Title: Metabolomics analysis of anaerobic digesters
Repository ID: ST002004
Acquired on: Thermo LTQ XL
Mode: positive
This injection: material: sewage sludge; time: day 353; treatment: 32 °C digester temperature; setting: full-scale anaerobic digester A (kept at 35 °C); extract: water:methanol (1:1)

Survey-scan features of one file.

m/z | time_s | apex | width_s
96.922 | 1283 | 9.8e3 | 13
166.116 | 1283 | 8.1e3 | 81
503.376 | 1285 | 8.2e3 | 23
165.109 | 1286 | 3.0e5 | 17
391.283 | 1286 | 1.0e4 | 40
164.099 | 1287 | 1.4e4 | 14
104.992 | 1287 | 1.3e4 | 47
164.114 | 1288 | 4.7e4 | 7
104.107 | 1288 | 9.9e3 | 31
164.117 | 1288 | 2.6e4 | 4
286.107 | 1288 | 1.7e4 | 16
288.116 | 1289 | 1.4e4 | 53
242.087 | 1289 | 1.3e4 | 53
207.159 | 1289 | 9.7e3 | 14
449.216 | 1289 | 9.2e3 | 15
240.999 | 1289 | 8.4e3 | 15
120.966 | 1290 | 2.2e4 | 8
105.042 | 1291 | 8.1e3 | 10
155.154 | 1291 | 7.9e3 | 23
274.273 | 1292 | 1.7e4 | 13
114.091 | 1292 | 1.5e4 | 37
98.975 | 1292 | 7.5e3 | 14
289.113 | 1293 | 1.4e4 | 5
212.086 | 1293 | 1.2e4 | 27
114.893 | 1293 | 8.6e3 | 18
96.921 | 1294 | 9.9e3 | 17
194.117 | 1294 | 8.5e3 | 14
328.320 | 1294 | 7.8e3 | 11
164.107 | 1297 | 9.8e4 | 12
146.099 | 1297 | 1.3e4 | 17
81.987 | 1297 | 2.2e4 | 11
164.120 | 1297 | 2.0e4 | 10
286.120 | 1297 | 1.6e4 | 28
316.985 | 1297 | 9.7e3 | 14
384.082 | 1297 | 9.2e3 | 18
338.967 | 1297 | 7.8e3 | 13
435.250 | 1298 | 1.6e4 | 35
164.121 | 1299 | 1.8e4 | 5
278.955 | 1299 | 8.7e3 | 17
200.023 | 1300 | 4.0e5 | 10
64.015 | 1300 | 3.7e5 | 14
74.096 | 1300 | 9.9e4 | 194
268.103 | 1300 | 1.4e4 | 9
138.938 | 1300 | 8.0e3 | 11
77.071 | 1302 | 1.4e4 | 14
56.049 | 1302 | 7.7e3 | 8
326.066 | 1303 | 1.2e4 | 27
207.159 | 1303 | 9.7e3 | 8
81.044 | 1303 | 8.0e3 | 33
104.107 | 1303 | 7.5e3 | 16
164.124 | 1304 | 8.3e3 | 12
61.047 | 1304 | 7.6e3 | 32
81.987 | 1306 | 2.9e4 | 9
146.094 | 1306 | 2.7e4 | 10
204.141 | 1306 | 1.5e4 | 7
166.112 | 1309 | 1.4e4 | 55
105.042 | 1309 | 1.4e4 | 17
98.975 | 1309 | 8.2e3 | 41
64.015 | 1310 | 3.6e5 | 8
164.139 | 1310 | 8.0e3 | 17
338.967 | 1310 | 8.0e3 | 6
243.287 | 1310 | 7.7e3 | 5
288.117 | 1312 | 1.5e4 | 14
242.087 | 1312 | 1.1e4 | 51
114.893 | 1312 | 8.6e3 | 14
56.049 | 1312 | 7.5e3 | 27
165.109 | 1313 | 3.0e5 | 28
166.106 | 1313 | 1.8e5 | 102
268.097 | 1313 | 2.4e4 | 14
124.095 | 1313 | 1.5e4 | 9
200.023 | 1314 | 3.3e5 | 59
112.895 | 1314 | 3.1e4 | 10
183.047 | 1314 | 1.1e4 | 8
567.328 | 1314 | 7.8e3 | 28
178.125 | 1315 | 2.5e4 | 51
286.107 | 1315 | 1.6e4 | 32
151.096 | 1315 | 1.2e4 | 12
503.376 | 1315 | 9.5e3 | 9
155.154 | 1315 | 8.4e3 | 17
384.081 | 1315 | 9.2e3 | 27
194.117 | 1316 | 7.6e3 | 23
204.994 | 1317 | 1.2e4 | 12
326.067 | 1317 | 9.3e3 | 27
316.985 | 1317 | 8.0e3 | 7
64.015 | 1319 | 3.9e5 | 8
83.060 | 1319 | 7.6e3 | 9
274.273 | 1320 | 1.5e4 | 41
96.921 | 1320 | 1.2e4 | 20
325.069 | 1320 | 8.2e3 | 12
77.004 | 1320 | 7.6e3 | 14
356.352 | 1322 | 7.6e3 | 15
124.086 | 1324 | 9.7e3 | 28
503.376 | 1324 | 7.9e3 | 5
195.122 | 1324 | 7.8e3 | 14
155.087 | 1324 | 7.6e3 | 10
105.042 | 1326 | 1.5e4 | 10
80.993 | 1327 | 9.4e3 | 10
64.015 | 1329 | 3.6e5 | 12
165.109 | 1329 | 3.3e5 | 11
330.336 | 1329 | 1.1e4 | 94
